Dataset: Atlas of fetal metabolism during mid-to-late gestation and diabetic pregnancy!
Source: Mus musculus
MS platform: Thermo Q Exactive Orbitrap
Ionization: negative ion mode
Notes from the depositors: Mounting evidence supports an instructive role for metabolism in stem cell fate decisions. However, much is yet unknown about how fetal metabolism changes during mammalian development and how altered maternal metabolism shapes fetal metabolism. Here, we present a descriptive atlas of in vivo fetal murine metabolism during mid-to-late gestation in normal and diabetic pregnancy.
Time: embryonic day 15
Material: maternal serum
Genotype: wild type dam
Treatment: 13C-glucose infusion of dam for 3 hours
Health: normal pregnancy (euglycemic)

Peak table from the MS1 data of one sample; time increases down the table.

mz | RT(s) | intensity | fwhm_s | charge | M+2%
369.004 | 560 | 2.9e4 | 19 | - | -
348.024 | 560 | 2.9e4 | 13 | - | -
422.025 | 560 | 2.7e4 | 13 | - | -
161.008 | 560 | 2.6e4 | 19 | - | -
316.953 | 560 | 2.3e4 | 16 | - | -
174.945 | 563 | 2.0e5 | 50 | - | -
530.986 | 563 | 9.9e4 | 22 | - | -
433.009 | 563 | 9.9e4 | 19 | - | -
198.916 | 563 | 6.3e4 | 44 | - | -
298.045 | 563 | 5.9e4 | 16 | - | -
346.946 | 563 | 5.8e4 | 13 | - | -
328.936 | 563 | 4.4e4 | 16 | - | -
223.045 | 563 | 4.2e4 | 13 | - | -
139.042 | 563 | 3.7e4 | 19 | - | -
138.038 | 563 | 3.6e4 | 22 | - | -
213.033 | 563 | 3.4e4 | 19 | - | -
396.021 | 563 | 3.2e4 | 13 | - | -
314.879 | 563 | 3.2e4 | 16 | - | -
823.064 | 563 | 3.1e4 | 19 | - | -
725.087 | 563 | 2.7e4 | 16 | - | -
207.003 | 563 | 2.6e4 | 13 | - | -
164.953 | 563 | 2.4e4 | 19 | - | -
172.956 | 563 | 1.9e4 | 16 | - | -
523.055 | 566 | 1.8e5 | 13 | - | -
432.975 | 566 | 1.1e5 | 31 | - | -
96.958 | 566 | 9.9e4 | 19 | - | -
335.034 | 566 | 9.2e4 | 19 | - | -
135.046 | 566 | 6.6e4 | 13 | - | -
530.952 | 566 | 5.8e4 | 44 | - | -
236.987 | 566 | 5.0e4 | 22 | - | -
182.974 | 566 | 3.6e4 | 16 | - | -
144.974 | 566 | 3.1e4 | 82 | - | -
543.019 | 566 | 2.9e4 | 13 | - | -
411.041 | 569 | 2.0e5 | 12 | - | -
290.947 | 569 | 1.7e5 | 13 | - | -
182.991 | 569 | 1.4e5 | 47 | - | -
439.017 | 569 | 1.4e5 | 12 | - | -
246.990 | 569 | 7.8e4 | 25 | - | -
182.946 | 569 | 4.6e4 | 25 | - | -
89.041 | 569 | 3.0e4 | 78 | - | -
199.968 | 572 | 4.4e5 | 22 | - | -
499.103 | 572 | 3.6e5 | 25 | - | -
123.542 | 572 | 2.1e5 | 15 | - | -
376.972 | 572 | 1.4e5 | 12 | - | -
368.058 | 572 | 1.4e5 | 12 | - | -
449.150 | 572 | 1.1e5 | 15 | - | -
114.054 | 575 | 3.2e5 | 9 | - | -
352.013 | 575 | 3.2e5 | 22 | - | -
351.014 | 575 | 3.0e5 | 22 | - | -
897.235 | 575 | 2.0e5 | 19 | - | -
913.209 | 575 | 1.2e5 | 35 | 1 | -
175.502 | 575 | 1.2e5 | 19 | - | -
626.091 | 575 | 1.2e5 | 25 | - | -
185.998 | 575 | 9.6e4 | 25 | - | -
625.090 | 575 | 8.9e4 | 19 | - | -
369.059 | 575 | 8.1e4 | 41 | - | -
394.182 | 575 | 7.6e4 | 28 | - | -
101.047 | 578 | 4.0e5 | 13 | - | -
621.116 | 578 | 3.2e5 | 22 | 1 | -
720.051 | 578 | 2.1e5 | 22 | - | -
158.044 | 578 | 1.9e5 | 19 | - | -
86.023 | 578 | 1.8e5 | 19 | - | -
329.037 | 578 | 1.7e5 | 16 | - | -
215.066 | 578 | 1.6e5 | 28 | - | -
157.060 | 578 | 1.5e5 | 19 | - | -
159.112 | 578 | 1.4e5 | 22 | - | -
123.026 | 578 | 1.4e5 | 15 | - | -
129.065 | 578 | 1.2e5 | 19 | - | -
243.506 | 578 | 8.4e4 | 19 | - | -
245.077 | 578 | 8.2e4 | 15 | - | -
497.040 | 578 | 6.6e4 | 25 | - | -
247.055 | 578 | 6.4e4 | 19 | - | -
239.059 | 578 | 6.3e4 | 95 | - | -
171.076 | 578 | 5.5e4 | 28 | - | -
184.987 | 578 | 5.0e4 | 124 | - | -
166.049 | 578 | 4.4e4 | 35 | - | -
143.070 | 578 | 3.5e4 | 471 | - | -
145.055 | 581 | 5.0e5 | 16 | - | -
144.990 | 581 | 4.4e5 | 15 | - | -
272.064 | 581 | 4.2e5 | 19 | - | -
292.140 | 581 | 3.5e5 | 25 | - | -
88.038 | 581 | 3.1e5 | 19 | - | -
173.092 | 581 | 2.9e5 | 19 | - | -
201.087 | 581 | 2.6e5 | 19 | - | -
116.034 | 581 | 2.5e5 | 19 | - | -
132.029 | 581 | 2.0e5 | 19 | - | -
348.000 | 581 | 1.9e5 | 32 | - | -
231.061 | 581 | 1.9e5 | 22 | - | -
124.044 | 581 | 1.7e5 | 13 | - | -
145.060 | 581 | 1.7e5 | 19 | - | -
277.067 | 581 | 1.6e5 | 15 | - | -
203.102 | 581 | 1.6e5 | 25 | - | -
182.988 | 581 | 1.6e5 | 19 | - | -
102.018 | 581 | 1.5e5 | 22 | - | -
157.097 | 581 | 1.5e5 | 16 | - | -
100.039 | 581 | 1.5e5 | 19 | - | -
182.955 | 581 | 1.4e5 | 91 | - | -
185.055 | 581 | 1.4e5 | 19 | - | -
173.055 | 581 | 1.3e5 | 22 | - | -
123.056 | 581 | 1.2e5 | 19 | - | -
145.049 | 581 | 1.2e5 | 16 | - | -
123.005 | 581 | 1.1e5 | 22 | - | -
175.003 | 581 | 1.1e5 | 19 | - | -
73.021 | 581 | 9.4e4 | 22 | - | -
176.999 | 581 | 9.0e4 | 19 | - | -
98.023 | 581 | 8.8e4 | 63 | - | -
145.096 | 581 | 8.8e4 | 13 | - | -
189.087 | 581 | 8.1e4 | 19 | - | -
173.495 | 581 | 7.4e4 | 25 | - | -
583.327 | 581 | 6.7e4 | 16 | - | -
112.959 | 581 | 6.7e4 | 189 | - | -
582.801 | 581 | 6.6e4 | 22 | - | -
123.058 | 581 | 6.3e4 | 22 | - | -
87.030 | 581 | 6.3e4 | 19 | - | -
201.050 | 581 | 6.2e4 | 19 | - | -
101.070 | 581 | 6.0e4 | 19 | - | -
636.082 | 581 | 5.0e4 | 35 | - | -
102.063 | 581 | 3.1e4 | 110 | - | -
274.141 | 585 | 2.7e5 | 19 | 1 | -
222.483 | 585 | 2.6e5 | 32 | - | -
291.161 | 585 | 2.4e5 | 19 | - | -
205.034 | 585 | 1.4e5 | 16 | - | -
477.075 | 585 | 1.1e5 | 32 | - | -
233.076 | 585 | 8.7e4 | 28 | - | -
344.003 | 585 | 8.6e4 | 25 | - | -
141.065 | 585 | 8.4e4 | 19 | - | -
123.078 | 585 | 6.4e4 | 19 | - | -
281.267 | 585 | 6.0e4 | 144 | - | -
91.243 | 585 | 5.2e4 | 22 | - | -
72.896 | 585 | 4.5e4 | 19 | - | -
182.969 | 588 | 3.6e5 | 22 | - | -
118.997 | 588 | 1.1e5 | 32 | - | -
145.061 | 588 | 9.7e4 | 16 | - | -
182.929 | 591 | 4.7e4 | 67 | - | -
168.980 | 594 | 2.8e5 | 16 | - | -
201.134 | 594 | 1.9e5 | 26 | - | -
898.244 | 594 | 1.1e5 | 38 | - | -
146.044 | 594 | 6.7e4 | 19 | - | -
184.934 | 594 | 4.2e4 | 41 | - | -
94.989 | 594 | 2.3e4 | 93 | - | -
607.129 | 598 | 3.6e5 | 47 | 1 | -
165.039 | 598 | 3.3e5 | 19 | - | -
182.898 | 598 | 1.4e5 | 57 | - | -
115.038 | 598 | 5.8e4 | 450 | - | -
995.218 | 598 | 5.6e4 | 16 | - | -
307.150 | 598 | 5.1e4 | 41 | - | -
137.026 | 598 | 5.0e4 | 19 | - | -
184.893 | 598 | 4.8e4 | 114 | - | -
312.008 | 598 | 4.4e4 | 13 | - | -
96.943 | 598 | 3.8e4 | 16 | - | -
89.041 | 598 | 3.5e4 | 384 | - | -
282.006 | 598 | 3.5e4 | 22 | - | -
281.248 | 598 | 3.3e4 | 22 | - | -
640.089 | 598 | 3.0e4 | 13 | - | -
100.986 | 598 | 1.8e4 | 13 | - | -
133.054 | 598 | 1.7e4 | 16 | - | -
431.014 | 601 | 3.5e5 | 26 | 1 | -
449.025 | 601 | 2.6e5 | 22 | - | -
78.957 | 601 | 1.9e5 | 41 | - | -
313.003 | 601 | 1.5e5 | 19 | - | -
501.119 | 601 | 9.0e4 | 32 | - | -
502.169 | 601 | 6.3e4 | 41 | - | -
358.954 | 601 | 5.2e4 | 19 | - | -
103.002 | 601 | 4.1e4 | 217 | - | -
390.980 | 601 | 3.6e4 | 16 | - | -
475.021 | 601 | 3.5e4 | 16 | - | -
238.107 | 601 | 2.9e4 | 41 | - | -
105.036 | 601 | 1.5e4 | 32 | - | -
703.129 | 604 | 3.0e5 | 22 | 1 | -
897.244 | 604 | 2.7e5 | 29 | - | -
411.041 | 604 | 1.9e5 | 19 | - | -
175.023 | 604 | 1.2e5 | 22 | - | -
257.991 | 604 | 1.1e5 | 22 | - | -
919.225 | 604 | 7.1e4 | 19 | 1 | -
794.259 | 604 | 6.0e4 | 19 | - | -
236.023 | 604 | 5.5e4 | 16 | - | -
473.032 | 604 | 4.9e4 | 13 | - | -
509.017 | 604 | 4.2e4 | 13 | - | -
195.050 | 604 | 3.3e4 | 19 | - | -
317.045 | 604 | 2.5e4 | 22 | - | -
131.070 | 604 | 2.3e4 | 135 | - | -
113.059 | 604 | 1.9e4 | 115 | - | -
611.142 | 607 | 1.8e5 | 16 | 1 | -
182.937 | 607 | 1.5e5 | 60 | - | -
261.001 | 607 | 6.9e4 | 19 | - | -
661.094 | 607 | 6.2e4 | 22 | - | -
254.935 | 607 | 5.5e4 | 22 | - | -
335.046 | 607 | 4.9e4 | 16 | - | -
210.971 | 607 | 4.2e4 | 12 | - | -
725.109 | 607 | 4.2e4 | 16 | - | -
627.136 | 607 | 4.2e4 | 13 | - | -
255.090 | 607 | 4.1e4 | 19 | - | -
818.027 | 607 | 2.5e4 | 19 | - | -
85.003 | 607 | 2.4e4 | 301 | - | -
141.018 | 607 | 2.1e4 | 97 | - | -
88.002 | 607 | 2.1e4 | 51 | - | -
230.985 | 607 | 1.9e4 | 19 | - | -
411.030 | 610 | 3.7e5 | 9 | - | -
351.056 | 610 | 2.2e5 | 16 | - | -
183.030 | 610 | 1.3e5 | 38 | - | -
97.263 | 610 | 5.2e4 | 12 | - | -
174.945 | 610 | 4.1e4 | 19 | - | -
96.978 | 610 | 2.9e4 | 50 | - | -
96.993 | 610 | 2.7e4 | 57 | - | -
186.964 | 610 | 2.5e4 | 31 | - | -
160.023 | 610 | 2.3e4 | 32 | - | -
146.016 | 610 | 1.9e4 | 25 | - | -
94.991 | 610 | 1.8e4 | 35 | - | -
508.997 | 613 | 4.3e5 | 35 | - | -
304.981 | 613 | 1.6e5 | 13 | - | -
388.965 | 613 | 1.2e5 | 13 | - | -
264.942 | 613 | 8.4e4 | 13 | - | -
306.997 | 613 | 7.3e4 | 9 | - | -
389.128 | 613 | 5.7e4 | 13 | - | -
389.258 | 613 | 5.4e4 | 16 | - | -
184.932 | 613 | 5.2e4 | 82 | - | -
182.996 | 613 | 4.9e4 | 35 | - | -
166.974 | 613 | 4.6e4 | 22 | - | -
272.913 | 613 | 4.6e4 | 13 | - | -
182.974 | 613 | 4.2e4 | 358 | - | -
270.924 | 613 | 3.8e4 | 13 | - | -
182.979 | 613 | 2.5e4 | 16 | - | -
143.011 | 613 | 1.7e4 | 287 | - | -
194.935 | 616 | 4.2e5 | 38 | - | -
138.969 | 616 | 3.0e5 | 16 | - | -
194.910 | 616 | 1.3e5 | 13 | - | -
96.944 | 616 | 9.6e4 | 13 | - | -
606.965 | 616 | 9.4e4 | 22 | - | -
194.887 | 616 | 9.4e4 | 10 | - | -
96.963 | 616 | 8.8e4 | 22 | - | -
432.965 | 616 | 4.6e4 | 25 | - | -
182.948 | 616 | 3.6e4 | 87 | - | -
182.927 | 616 | 3.0e4 | 28 | - | -
877.072 | 616 | 2.8e4 | 13 | - | -
174.936 | 620 | 4.3e5 | 22 | - | -
176.915 | 620 | 3.5e5 | 16 | - | -
97.958 | 620 | 3.2e5 | 19 | - | -
254.893 | 620 | 2.8e5 | 19 | - | -
232.882 | 620 | 2.0e5 | 32 | - | -
254.903 | 620 | 1.8e5 | 28 | - | -
307.077 | 620 | 1.5e5 | 19 | - | -
79.956 | 620 | 1.2e5 | 22 | - | -
216.980 | 620 | 1.0e5 | 22 | - | -
198.918 | 620 | 9.9e4 | 19 | - | -
413.006 | 620 | 9.4e4 | 28 | - | -
405.044 | 620 | 8.4e4 | 16 | - | -
252.914 | 620 | 4.2e4 | 16 | - | -
196.849 | 620 | 3.9e4 | 13 | - | -
374.842 | 620 | 3.4e4 | 19 | - | -
197.921 | 620 | 3.4e4 | 19 | - | -
726.916 | 620 | 3.3e4 | 25 | - | -
182.943 | 620 | 3.2e4 | 67 | - | -
178.911 | 620 | 2.9e4 | 19 | - | -
367.008 | 620 | 2.7e4 | 19 | - | -
98.928 | 620 | 2.6e4 | 16 | - | -
332.846 | 620 | 2.6e4 | 13 | - | -
175.936 | 620 | 2.6e4 | 13 | - | -
136.951 | 620 | 2.4e4 | 22 | - | -
185.080 | 620 | 1.8e4 | 38 | - | -
79.955 | 620 | 1.7e4 | 41 | - | -
194.896 | 623 | 5.1e5 | 16 | - | -
96.983 | 623 | 4.9e5 | 19 | - | -
96.933 | 623 | 4.7e5 | 19 | - | -
194.997 | 623 | 4.4e5 | 19 | - | -
194.934 | 623 | 4.2e5 | 13 | - | -
194.917 | 623 | 4.0e5 | 19 | - | -
96.955 | 623 | 2.7e5 | 16 | - | -
84.008 | 623 | 2.3e5 | 604 | - | -
194.958 | 623 | 2.3e5 | 19 | - | -
369.004 | 623 | 2.2e5 | 44 | 1 | -
292.894 | 623 | 2.1e5 | 19 | - | -
218.904 | 623 | 2.0e5 | 32 | - | -
412.841 | 623 | 1.7e5 | 16 | - | -
316.871 | 623 | 1.7e5 | 22 | - | -
194.945 | 623 | 1.6e5 | 25 | - | -
182.935 | 623 | 1.5e5 | 70 | - | -
330.849 | 623 | 1.2e5 | 22 | - | -
503.981 | 623 | 1.0e5 | 19 | - | -
183.998 | 623 | 9.1e4 | 32 | - | -
198.926 | 623 | 7.2e4 | 19 | - | -
236.883 | 623 | 6.8e4 | 19 | - | -
466.970 | 623 | 5.2e4 | 22 | - | -
196.891 | 623 | 4.4e4 | 16 | - | -
182.981 | 623 | 4.4e4 | 35 | - | -
352.870 | 623 | 4.2e4 | 22 | - | -
217.908 | 623 | 4.1e4 | 35 | - | -
218.912 | 623 | 3.6e4 | 38 | - | -
525.930 | 623 | 3.3e4 | 28 | - | -
414.838 | 623 | 3.2e4 | 16 | - | -
428.816 | 623 | 3.1e4 | 16 | - | -
450.798 | 623 | 2.9e4 | 19 | - | -
316.880 | 623 | 2.7e4 | 25 | - | -
704.937 | 623 | 2.6e4 | 25 | - | -
315.875 | 623 | 2.6e4 | 16 | - | -
256.889 | 623 | 2.5e4 | 13 | - | -
334.859 | 623 | 2.4e4 | 16 | - | -
96.949 | 626 | 4.0e5 | 16 | - | -
258.991 | 626 | 3.5e5 | 22 | 1 | -
118.940 | 626 | 2.9e5 | 28 | - | -
96.970 | 626 | 2.3e5 | 16 | - | -
406.014 | 626 | 1.6e5 | 28 | - | -
434.823 | 626 | 1.4e5 | 19 | - | -
338.853 | 626 | 4.2e4 | 25 | - | -
236.892 | 626 | 2.6e4 | 16 | - | -
184.990 | 626 | 2.6e4 | 38 | - | -
552.915 | 626 | 2.3e4 | 16 | - | -
368.008 | 626 | 2.3e4 | 35 | - | -
411.018 | 626 | 1.9e4 | 38 | - | -
436.820 | 626 | 1.8e4 | 16 | - | -
85.028 | 629 | 3.0e5 | 25 | - | -
131.024 | 629 | 2.8e5 | 16 | - | -
336.857 | 629 | 2.8e5 | 28 | - | -
194.899 | 629 | 1.6e5 | 28 | - | -
177.021 | 629 | 1.6e5 | 16 | - | -
115.002 | 629 | 1.6e5 | 25 | - | -
132.028 | 629 | 1.3e5 | 16 | - | -
86.031 | 629 | 7.7e4 | 19 | - | -
456.806 | 629 | 5.3e4 | 22 | - | -
532.955 | 629 | 4.2e4 | 25 | - | -
178.025 | 629 | 4.1e4 | 19 | - | -
510.982 | 629 | 3.1e4 | 54 | - | -
87.035 | 629 | 3.0e4 | 22 | - | -
134.914 | 629 | 3.0e4 | 44 | - | -
334.869 | 629 | 2.3e4 | 22 | - | -
427.995 | 629 | 2.3e4 | 35 | - | -
234.878 | 629 | 1.9e4 | 16 | - | -
488.952 | 629 | 1.8e4 | 16 | - | -
408.008 | 629 | 1.7e4 | 32 | - | -
172.983 | 632 | 6.7e4 | 16 | - | -
98.965 | 632 | 6.4e4 | 105 | - | -
352.831 | 632 | 4.8e4 | 29 | - | -
249.144 | 632 | 4.7e4 | 19 | - | -
412.852 | 632 | 4.5e4 | 19 | - | -
93.016 | 632 | 3.9e4 | 387 | - | -
374.851 | 632 | 3.6e4 | 28 | - | -
530.979 | 632 | 2.2e4 | 22 | - | -
525.962 | 632 | 2.0e4 | 16 | - | -
96.993 | 632 | 1.7e4 | 75 | - | -
308.047 | 636 | 1.2e5 | 51 | - | -
291.089 | 636 | 6.4e4 | 48 | - | -
296.971 | 636 | 4.1e4 | 16 | - | -
171.101 | 636 | 3.5e4 | 377 | - | -
362.918 | 636 | 2.8e4 | 16 | - | -
294.886 | 636 | 2.8e4 | 32 | - | -
128.070 | 636 | 2.6e4 | 29 | - | -
121.064 | 636 | 1.6e4 | 338 | - | -
87.007 | 639 | 4.8e5 | 19 | - | -
294.992 | 639 | 3.8e5 | 25 | 1 | 21
291.996 | 639 | 2.0e5 | 19 | - | -
411.030 | 639 | 1.6e5 | 51 | 1 | -
183.028 | 639 | 1.4e5 | 19 | - | -
114.017 | 639 | 1.4e5 | 22 | - | -
88.010 | 639 | 1.3e5 | 19 | - | -
483.108 | 639 | 7.5e4 | 22 | 1 | 27
292.999 | 639 | 6.9e4 | 19 | - | -
314.885 | 639 | 6.1e4 | 35 | - | -
408.944 | 639 | 6.1e4 | 22 | - | -
95.005 | 639 | 5.2e4 | 16 | - | -
185.026 | 639 | 5.0e4 | 142 | - | -
264.951 | 639 | 4.8e4 | 38 | - | -
603.063 | 639 | 4.1e4 | 45 | - | -
312.931 | 639 | 4.1e4 | 16 | - | -
427.006 | 639 | 3.5e4 | 39 | - | -
130.997 | 639 | 3.2e4 | 16 | - | -
291.985 | 639 | 3.2e4 | 16 | - | -
84.020 | 639 | 2.7e4 | 13 | - | -
128.010 | 639 | 2.7e4 | 13 | - | -
374.958 | 639 | 2.4e4 | 25 | - | -
158.125 | 639 | 2.4e4 | 364 | - | -
296.980 | 639 | 2.4e4 | 16 | - | -
292.989 | 639 | 2.1e4 | 16 | - | -
619.990 | 639 | 2.1e4 | 29 | - | -
170.081 | 639 | 2.0e4 | 152 | - | -
184.994 | 639 | 1.9e4 | 89 | - | -
137.034 | 639 | 1.6e4 | 73 | - | -
192.050 | 642 | 2.7e5 | 16 | - | -
405.027 | 642 | 2.1e5 | 29 | - | -
190.982 | 642 | 2.0e5 | 16 | - | -
192.012 | 642 | 1.9e5 | 19 | - | -
191.949 | 642 | 1.8e5 | 19 | - | -
191.036 | 642 | 1.7e5 | 16 | - | -
191.994 | 642 | 1.5e5 | 28 | - | -
406.030 | 642 | 1.4e5 | 32 | - | -
217.014 | 642 | 1.4e5 | 19 | - | -
191.004 | 642 | 1.3e5 | 16 | - | -
407.034 | 642 | 1.2e5 | 29 | - | -
192.952 | 642 | 1.2e5 | 19 | - | -
192.998 | 642 | 1.0e5 | 22 | - | -
293.996 | 642 | 9.7e4 | 25 | 1 | 109
406.990 | 642 | 8.0e4 | 13 | - | -
175.023 | 642 | 7.9e4 | 19 | - | -
191.986 | 642 | 6.9e4 | 16 | - | -
430.915 | 642 | 6.8e4 | 19 | - | -
192.009 | 642 | 6.6e4 | 22 | - | -
408.037 | 642 | 6.5e4 | 26 | 1 | -
192.038 | 642 | 5.9e4 | 19 | - | -
326.942 | 642 | 5.5e4 | 22 | - | -
524.974 | 642 | 4.6e4 | 35 | - | -
408.933 | 642 | 4.5e4 | 16 | - | -
218.018 | 642 | 4.2e4 | 16 | - | -
